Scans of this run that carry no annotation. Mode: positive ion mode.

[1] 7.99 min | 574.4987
[215.178,29];[261.110,69];[262.110,37];[313.270,27];[337.104,100];[338.105,36];[365.139,72];[396.241,33];
[438.277,30];[512.247,29]

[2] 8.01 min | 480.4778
[126.133,5];[133.086,18];[134.085,5];[177.110,9];[195.123,4];[239.150,30];[313.310,8];[463.400,100];
[464.401,47];[465.408,11]

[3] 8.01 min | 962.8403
[149.124,42];[173.155,72];[217.110,40];[231.193,100];[289.237,56];[289.267,42];[313.302,79];[336.210,42];
[347.267,42];[485.350,44]

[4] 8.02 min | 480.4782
[133.085,14];[177.112,6];[239.149,27];[313.311,9];[357.335,6];[463.399,100];[464.401,22];[465.404,4]

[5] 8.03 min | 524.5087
[133.087,25];[175.134,12];[177.116,17];[283.178,27];[313.303,19];[507.424,100];[508.423,57];[509.431,9];
[522.235,9];[522.388,10]

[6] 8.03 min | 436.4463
[133.085,17];[141.162,5];[177.112,5];[195.122,35];[419.372,100];[420.377,26];[421.377,6]

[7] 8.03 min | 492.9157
[173.154,100];[231.196,29];[289.237,47];[481.875,54];[482.372,65];[482.878,30];[484.348,69];[484.851,76];
[490.384,32];[491.386,32]

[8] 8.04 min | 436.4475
[133.086,16];[177.112,7];[195.122,36];[196.127,4];[313.308,5];[419.373,100];[420.376,30]

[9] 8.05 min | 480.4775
[115.111,11];[117.090,13];[133.086,14];[173.154,17];[175.132,10];[177.111,17];[231.196,14];[239.151,20];
[463.398,100];[464.402,34]

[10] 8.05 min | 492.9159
[115.111,31];[173.153,77];[214.156,31];[231.195,31];[481.870,63];[482.373,54];[484.349,100];[484.853,34];
[490.382,30];[490.885,37]

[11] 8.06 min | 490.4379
[115.111,22];[173.153,50];[214.154,22];[231.194,19];[243.176,30];[481.872,100];[482.373,58];[482.873,18];
[484.349,78];[484.850,42]

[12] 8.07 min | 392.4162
[89.061,5];[133.087,16];[134.088,5];[141.162,5];[151.097,100];[152.100,8];[225.254,4];[313.312,9];
[375.346,69];[376.344,17]

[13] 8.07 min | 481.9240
[115.111,48];[117.090,30];[173.153,100];[214.154,23];[231.195,32];[233.174,19];[243.174,28];[269.719,41];
[272.196,22];[289.237,20]

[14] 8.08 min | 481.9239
[115.112,38];[117.090,21];[173.154,100];[175.132,21];[214.154,39];[231.195,39];[233.174,28];[269.719,31];
[289.237,26];[347.276,19]

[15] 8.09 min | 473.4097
[115.111,59];[117.090,76];[173.153,98];[174.157,14];[175.133,100];[233.174,76];[234.178,14];[291.217,49];
[349.253,21];[407.297,15]

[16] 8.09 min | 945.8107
[115.111,33];[173.153,100];[174.155,16];[175.132,9];[231.195,76];[232.198,12];[233.174,10];[289.238,27];
[291.216,8];[347.278,14]

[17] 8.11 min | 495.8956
[115.111,32];[173.153,42];[214.155,37];[272.197,31];[484.348,77];[484.851,64];[485.352,38];[492.860,100];
[493.364,73];[493.864,42]

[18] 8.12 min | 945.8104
[115.111,32];[117.090,12];[173.154,100];[174.157,14];[175.133,8];[231.196,55];[232.199,8];[233.175,11];
[289.236,29];[347.278,13]

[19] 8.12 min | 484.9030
[115.111,48];[117.090,29];[173.153,100];[185.134,21];[214.155,44];[231.195,29];[233.175,25];[243.176,31];
[272.196,21];[482.375,27]

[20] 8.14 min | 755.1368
[115.112,14];[117.090,7];[173.153,14];[233.177,8];[743.063,5];[751.571,59];[752.074,100];[752.576,44];
[753.076,22];[753.577,5]

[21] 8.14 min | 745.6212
[115.112,24];[173.154,39];[175.132,21];[269.716,19];[311.294,100];[312.296,29];[742.568,65];[743.060,55];
[743.568,81];[744.066,33]

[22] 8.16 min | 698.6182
[311.293,100];[312.298,28];[337.099,4];[349.262,4];[681.516,24];[682.510,8];[697.008,4]

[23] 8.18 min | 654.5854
[311.294,100];[312.298,27];[337.105,38];[338.108,11];[443.376,4];[637.488,24];[638.491,10]

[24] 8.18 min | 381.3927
[105.069,44];[106.075,44];[133.101,87];[141.162,44];[145.101,100];[187.151,43];[241.196,43];[255.201,51];
[271.243,43];[293.134,44]

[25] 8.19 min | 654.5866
[133.087,5];[311.295,100];[312.297,26];[337.104,47];[338.109,11];[443.373,6];[637.486,28];[638.495,14];
[639.492,5]

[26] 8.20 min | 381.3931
[105.068,39];[128.062,77];[133.101,44];[143.086,49];[145.103,71];[147.118,49];[159.114,100];[173.135,41];
[214.182,43];[339.294,51]

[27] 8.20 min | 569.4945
[157.122,38];[262.200,28];[290.723,38];[560.918,100];[561.413,69];[561.911,54];[563.396,37];[564.404,18];
[566.461,22];[567.416,20]

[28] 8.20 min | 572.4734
[123.084,21];[157.124,43];[235.159,20];[337.107,57];[560.920,41];[561.427,47];[569.430,100];[569.934,79];
[570.441,34];[570.938,37]

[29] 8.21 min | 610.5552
[177.115,5];[311.294,100];[312.297,27];[313.301,5];[593.462,33];[594.464,12]

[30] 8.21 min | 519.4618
[115.111,19];[173.153,27];[175.131,20];[269.715,36];[272.203,22];[510.890,100];[511.397,60];[511.890,27];
[512.393,23];[513.363,32]

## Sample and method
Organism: Homo sapiens
Acquired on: maXis
Material: skin swab
Dataset: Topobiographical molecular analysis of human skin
